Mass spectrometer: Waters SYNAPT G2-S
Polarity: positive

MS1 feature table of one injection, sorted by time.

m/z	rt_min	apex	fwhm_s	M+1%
140.055	10.22	1.1e3	8	-
167.035	10.22	1.0e3	10	-
171.031	10.22	8.2e2	7	-
143.019	10.22	7.8e2	8	-
245.124	10.22	7.3e2	7	-
298.991	10.22	7.2e2	6	-
303.019	10.22	7.1e2	9	-
450.979	10.22	6.8e2	10	-
168.050	10.22	6.3e2	7	-
153.003	10.22	5.4e2	8	-
211.044	10.22	5.3e2	10	-
140.988	10.22	5.2e2	8	-
294.969	10.22	5.1e2	5	-
334.949	10.22	5.0e2	12	-
489.029	10.22	5.0e2	15	-
429.110	10.25	1.1e3	16	-
273.045	10.25	8.1e2	6	-
529.974	10.25	5.5e2	10	-
724.345	10.26	5.3e2	12	-
810.369	10.28	6.8e2	19	-
695.337	10.30	1.6e3	4	63
252.133	10.31	1.5e3	8	-
724.335	10.31	1.0e3	11	-
658.979	10.31	8.1e2	8	-
144.138	10.31	6.7e2	9	-
624.951	10.31	6.6e2	22	-
206.989	10.31	5.7e2	20	-
431.000	10.33	2.4e3	9	-
403.154	10.33	6.6e2	9	-
161.980	10.35	1.8e3	26	-
125.025	10.35	1.6e3	23	-
638.298	10.35	9.1e2	17	38
144.138	10.35	8.2e2	8	-
431.012	10.35	6.7e2	8	-
466.955	10.35	6.3e2	11	-
142.035	10.37	9.9e2	24	-
249.071	10.37	8.7e2	5	-
250.979	10.37	8.7e2	23	22
297.995	10.37	7.0e2	7	-
144.031	10.37	6.6e2	15	-
463.065	10.37	6.2e2	3	-
298.994	10.37	5.7e2	8	-
262.139	10.38	2.3e3	5	-
445.987	10.38	8.3e2	5	-
334.952	10.38	6.8e2	11	-
476.134	10.38	5.0e2	5	-
140.055	10.40	5.8e2	15	-
180.974	10.42	1.3e3	25	-
410.956	10.42	9.6e2	22	24
356.056	10.42	7.4e2	5	-
319.160	10.43	2.8e3	20	16
432.925	10.43	9.5e2	23	27
361.108	10.47	1.4e3	8	24
631.307	10.47	5.5e2	14	56
350.933	10.49	7.6e2	14	-
666.241	10.49	7.4e2	6	-
598.282	10.51	9.2e2	7	36
126.022	10.51	7.2e2	7	-
260.196	10.51	7.0e2	10	-
430.197	10.53	1.8e3	4	-
209.128	10.53	7.0e2	20	-
206.991	10.53	5.4e2	7	-
389.131	10.55	1.6e3	5	-
759.229	10.55	9.8e2	6	-
317.151	10.55	9.4e2	8	-
459.474	10.55	7.0e2	37	-
471.181	10.55	6.0e2	7	-
334.961	10.55	5.9e2	16	-
297.006	10.55	5.9e2	20	-
120.953	10.55	5.3e2	26	-
388.392	10.55	4.9e2	26	-
686.199	10.57	1.3e3	80	55
560.267	10.57	8.3e2	7	-
357.183	10.57	5.5e2	10	-
499.223	10.58	8.6e2	5	-
171.149	10.58	8.1e2	19	-
188.175	10.60	2.2e3	23	-
787.172	10.60	1.7e3	6	52
145.049	10.60	6.9e2	6	-
813.333	10.60	6.8e2	5	-
127.039	10.60	6.5e2	3	-
373.243	10.62	2.8e3	9	19
159.112	10.62	8.8e2	11	-
527.155	10.63	5.2e2	7	-
617.234	10.63	5.2e2	5	-
359.123	10.65	5.2e2	12	-
423.192	10.67	7.2e2	5	-
144.102	10.69	7.4e2	10	-
835.230	10.70	5.2e2	15	-
687.204	10.72	6.1e2	14	-
218.930	10.74	5.8e2	12	-
227.110	10.74	5.5e2	76	-
206.044	10.74	5.3e2	24	-
250.093	10.75	1.0e3	14	-
355.154	10.75	6.1e2	12	-
612.183	10.78	5.5e2	11	-
685.208	10.82	9.9e2	10	-
298.096	10.82	5.0e2	19	-
128.070	10.83	1.1e3	6	-
243.073	10.83	1.0e3	6	-
